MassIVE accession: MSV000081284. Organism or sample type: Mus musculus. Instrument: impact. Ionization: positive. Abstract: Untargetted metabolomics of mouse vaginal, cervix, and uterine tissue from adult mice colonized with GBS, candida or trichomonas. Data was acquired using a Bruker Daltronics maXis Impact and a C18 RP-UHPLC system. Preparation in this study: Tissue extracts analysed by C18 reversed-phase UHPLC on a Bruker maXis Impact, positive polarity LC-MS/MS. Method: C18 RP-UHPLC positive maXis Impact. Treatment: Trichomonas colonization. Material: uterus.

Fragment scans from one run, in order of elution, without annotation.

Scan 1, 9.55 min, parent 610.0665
(184.0693 14)
(283.2570 18)
(310.3062 7)
(311.2888 8)
(607.3900 7)
(608.4034 6)
(608.4596 13)
(610.0662 100)

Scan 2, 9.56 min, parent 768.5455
(91.0544 2)
(95.0847 3)
(105.0697 2)
(109.0997 2)
(119.0832 2)
(133.0975 2)
(135.1124 2)
(146.9805 11)
(164.9893 2)
(184.0696 30)
(203.1769 8)
(204.1810 2)
(267.2654 5)
(269.2221 3)
(310.3023 2)
(330.2758 6)
(341.2998 37)
(342.3033 10)
(361.2693 5)
(573.4779 2)
(599.4924 3)
(625.5092 2)
(627.5290 100)
(628.5305 47)
(629.5317 9)
(630.5319 2)
(697.4693 3)
(707.4931 4)
(708.4963 2)
(709.5011 2)
(723.4885 4)
(756.5449 5)
(766.1567 3)
(766.4978 6)
(766.5607 4)
(766.8338 4)

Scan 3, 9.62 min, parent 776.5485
(86.0968 10)
(109.1003 2)
(121.1020 2)
(124.9994 2)
(146.9795 100)
(147.9824 2)
(164.9889 6)
(184.0702 39)
(185.0717 2)
(239.2334 4)
(263.2337 2)
(307.2957 5)
(361.2694 2)
(385.2661 18)
(386.2678 4)
(387.2774 2)
(392.2907 3)
(441.2295 2)
(465.2348 4)
(467.2472 2)
(478.3246 3)
(502.3188 2)
(575.4948 31)
(576.4983 9)
(577.5108 10)
(597.4783 65)
(598.4808 16)
(599.4940 17)
(635.5349 2)
(721.4695 64)
(722.4739 21)
(723.4852 16)
(751.8185 2)
(752.1488 2)
(773.4965 6)
(774.5066 5)

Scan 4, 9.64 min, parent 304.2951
(80.0509 18)
(302.2945 5)
(304.2948 100)

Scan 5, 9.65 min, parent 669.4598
(226.9466 5)
(281.2403 4)
(283.2564 37)
(309.2738 15)
(311.2884 5)
(333.1977 6)
(389.2212 4)
(644.7593 4)
(650.1649 4)
(666.5913 10)
(667.5927 6)
(669.4621 100)

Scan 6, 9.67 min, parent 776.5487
(81.0696 3)
(86.0965 10)
(93.0691 2)
(95.0861 2)
(121.1009 3)
(137.1315 2)
(146.9794 100)
(164.9896 9)
(184.0696 44)
(185.0744 2)
(239.2340 4)
(307.2994 4)
(385.2666 24)
(386.2685 7)
(387.2764 2)
(392.2873 4)
(441.2301 3)
(465.2349 3)
(467.2510 3)
(478.3247 2)
(575.4961 27)
(576.5002 9)
(577.5062 12)
(597.4773 71)
(598.4780 13)
(599.4912 15)
(635.5347 2)
(636.5430 2)
(721.3892 4)
(721.4710 71)
(722.4728 21)
(723.4857 15)
(751.8219 2)
(773.4919 4)
(774.5383 4)
(776.5584 3)

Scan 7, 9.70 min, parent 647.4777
(226.9516 3)
(313.2668 3)
(335.2141 7)
(644.0248 6)
(644.0905 29)
(644.4233 43)
(644.7568 27)
(645.0865 13)
(645.4409 8)
(647.4776 100)

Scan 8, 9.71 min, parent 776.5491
(86.0971 7)
(93.0689 2)
(95.0834 3)
(109.1014 2)
(146.9793 100)
(147.9828 3)
(161.1349 2)
(164.9897 8)
(184.0691 39)
(239.2347 3)
(263.2286 3)
(294.3099 1)
(307.2979 3)
(385.2668 22)
(386.2728 9)
(392.2861 4)
(441.2248 2)
(465.2300 5)
(478.3197 2)
(575.4958 34)
(576.5038 9)
(577.5114 12)
(597.4002 3)
(597.4775 63)
(598.4836 18)
(599.4916 15)
(635.5369 2)
(721.3387 2)
(721.4670 68)
(722.4720 20)
(723.4805 15)
(751.4897 3)
(751.8243 2)
(773.4909 5)
(774.4924 4)
(774.5493 4)

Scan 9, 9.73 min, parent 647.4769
(313.2690 3)
(335.2071 6)
(336.2187 4)
(391.2396 3)
(475.3238 3)
(644.0226 3)
(644.0870 36)
(644.4214 60)
(644.7575 41)
(645.0927 15)
(645.4266 10)
(645.5322 4)
(645.7607 5)
(647.4755 100)

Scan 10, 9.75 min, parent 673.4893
(335.2150 8)
(391.2352 3)
(563.3821 2)
(670.3967 2)
(670.4630 16)
(671.4784 11)
(673.4918 100)

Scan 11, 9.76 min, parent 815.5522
(86.0979 4)
(120.9652 2)
(146.9795 6)
(157.0995 2)
(164.0055 5)
(164.9892 2)
(167.9784 2)
(184.0700 100)
(185.0723 7)
(186.0740 2)
(207.9932 4)
(341.3003 2)
(627.5209 5)
(629.5422 8)
(630.5438 3)
(631.4977 2)
(632.4969 2)
(633.4991 2)
(637.4745 2)
(653.5409 2)
(675.5317 4)
(723.4915 2)
(755.4878 6)
(756.5232 2)
(757.5082 3)
(759.5256 2)
(761.4577 3)
(795.5275 2)
(808.5922 3)
(811.5925 2)
(812.4208 2)
(812.5173 17)
(812.6079 3)
(813.5090 9)
(813.6161 3)
(815.5510 91)

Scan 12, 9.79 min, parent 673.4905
(184.0678 3)
(335.2126 6)
(391.2361 3)
(392.2455 2)
(670.4673 7)
(671.4700 7)
(673.4931 100)

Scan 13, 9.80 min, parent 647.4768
(313.2661 1)
(314.2652 1)
(335.2129 7)
(336.2153 3)
(391.2338 3)
(644.0862 8)
(644.4214 9)
(644.7580 4)
(645.0965 2)
(645.3389 1)
(645.4509 2)
(645.5434 1)
(647.4769 100)

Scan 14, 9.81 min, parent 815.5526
(86.0977 2)
(120.9666 1)
(146.9788 5)
(164.0046 5)
(184.0696 64)
(185.0727 9)
(186.0733 2)
(207.9932 5)
(448.2915 1)
(505.3306 3)
(621.4036 1)
(627.5264 3)
(628.5157 1)
(629.5471 4)
(630.5413 2)
(637.4709 2)
(675.5329 2)
(723.4629 1)
(755.4968 3)
(756.5125 2)
(757.5037 2)
(758.5218 1)
(782.5576 2)
(808.5660 2)
(812.5081 7)
(812.5922 4)
(813.5131 10)
(813.6075 3)
(815.5522 100)

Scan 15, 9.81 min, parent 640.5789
(255.2287 30)
(256.2280 4)
(283.2585 100)
(284.2609 19)
(285.2624 2)
(311.2889 25)
(312.2923 6)
(313.2635 2)
(507.3948 1)
(638.7440 10)
(639.0755 7)
(640.5792 34)

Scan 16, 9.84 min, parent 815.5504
(86.0927 2)
(146.9797 10)
(157.0987 2)
(184.0697 78)
(185.0730 8)
(186.0728 3)
(207.9948 7)
(528.2377 2)
(625.5178 2)
(627.5259 3)
(629.4943 2)
(629.5389 5)
(630.5377 3)
(631.4984 2)
(637.4724 3)
(675.5178 2)
(755.4907 3)
(756.4901 2)
(757.5007 2)
(782.5663 3)
(783.5745 2)
(811.5740 2)
(812.5110 11)
(812.5956 6)
(813.4554 2)
(813.5193 10)
(813.6010 3)
(815.5530 100)

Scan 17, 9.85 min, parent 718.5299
(81.0716 4)
(123.1140 4)
(184.0703 17)
(239.2304 7)
(247.2388 4)
(264.2656 4)
(265.2514 7)
(282.2704 4)
(308.2867 6)
(339.2783 4)
(577.5139 100)
(578.5135 49)
(579.4785 4)
(579.5176 8)
(647.4716 3)
(692.7905 5)
(693.1221 3)
(693.4483 7)
(693.7781 4)
(715.5197 9)
(716.4527 4)
(716.5092 6)
(716.7869 11)

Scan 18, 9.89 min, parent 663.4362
(226.9488 9)
(283.2617 20)
(309.2711 15)
(320.8648 5)
(489.3403 6)
(660.4164 7)
(661.4523 25)
(663.4388 100)

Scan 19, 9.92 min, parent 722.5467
(184.0700 10)
(577.5026 3)
(578.5118 14)
(579.5145 6)
(678.1158 2)
(719.4783 5)
(719.9783 3)
(722.5450 100)

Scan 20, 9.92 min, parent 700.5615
(158.9614 4)
(184.0689 7)
(226.9482 12)
(252.2620 12)
(264.2632 100)
(265.2680 20)
(266.2751 3)
(282.2742 16)
(283.2743 2)
(502.4916 5)
(503.4968 2)
(504.5069 2)
(520.5017 17)
(521.5043 4)
(678.1194 2)
(678.4343 3)
(678.7666 3)
(679.1171 2)
(682.5490 7)
(697.4954 4)

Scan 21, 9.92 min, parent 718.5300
(184.0678 15)
(226.9446 5)
(239.2296 5)
(255.2233 8)
(256.2297 8)
(283.2560 9)
(284.2655 7)
(339.2850 6)
(577.4297 5)
(577.5114 100)
(578.5146 46)
(579.5256 10)
(692.7946 5)
(695.1130 4)
(715.3961 5)
(715.4982 31)
(716.5009 15)
(716.8004 12)
(718.5236 6)

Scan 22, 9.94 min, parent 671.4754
(158.9598 1)
(226.9500 2)
(283.2570 3)
(284.2647 2)
(311.2875 3)
(333.1942 7)
(335.2163 4)
(339.2851 2)
(389.2250 2)
(391.2359 2)
(533.3800 2)
(648.7526 2)
(649.0973 3)
(669.4574 4)
(671.4769 100)

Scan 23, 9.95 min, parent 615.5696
(158.9631 3)
(613.4508 3)
(615.5717 100)

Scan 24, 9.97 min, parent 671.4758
(226.9446 2)
(265.9567 2)
(283.2573 3)
(284.2598 2)
(311.2802 3)
(333.1955 9)
(334.2089 3)
(335.2178 2)
(339.2823 3)
(389.2233 8)
(648.7756 2)
(649.1014 4)
(649.4276 6)
(649.7623 2)
(668.4413 2)
(669.9594 3)
(671.4788 100)

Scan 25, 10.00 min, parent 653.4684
(226.9499 4)
(255.2246 3)
(269.2428 10)
(283.2585 19)
(284.2602 3)
(297.2721 11)
(311.2889 13)
(312.2972 2)
(317.2066 12)
(318.2087 3)
(337.2695 2)
(373.2277 6)
(634.0912 2)
(634.4146 2)
(649.7850 2)
(650.0994 3)
(650.4202 2)
(651.4174 2)
(653.4659 100)

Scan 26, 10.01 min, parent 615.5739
(613.5169 4)
(615.5710 100)

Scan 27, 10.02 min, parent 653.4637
(158.9605 3)
(226.9454 8)
(269.2054 3)
(269.2401 12)
(283.2571 32)
(284.2644 9)
(297.2414 4)
(297.2739 28)
(298.2748 8)
(311.2933 14)
(312.2969 4)
(317.1553 3)
(317.2025 18)
(318.2041 6)
(373.2312 7)
(374.2316 3)
(634.0876 3)
(649.7633 6)
(650.0911 3)
(650.4159 3)
(650.4828 3)
(651.4125 4)
(653.4645 100)

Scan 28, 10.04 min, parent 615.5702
(613.4213 3)
(613.4865 3)
(615.5740 100)

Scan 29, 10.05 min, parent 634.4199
(90.9762 12)
(158.9600 15)
(226.9467 37)
(283.2566 5)
(294.9361 4)
(362.9218 5)
(631.4872 4)
(632.4785 6)
(634.4189 100)

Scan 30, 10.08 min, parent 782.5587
(86.0966 8)
(124.9992 2)
(146.9795 45)
(147.9845 2)
(164.9890 5)
(184.0700 100)
(185.0716 4)
(239.2326 2)
(389.3023 3)
(575.4965 6)
(576.4962 1)
(577.5106 10)
(578.5162 4)
(579.5213 1)
(597.4769 11)
(598.4819 6)
(599.4923 14)
(600.4953 7)
(601.5001 1)
(721.4684 16)
(722.4713 6)
(723.4826 20)
(724.4899 7)
(725.4915 1)
(780.5418 19)
(782.5588 32)
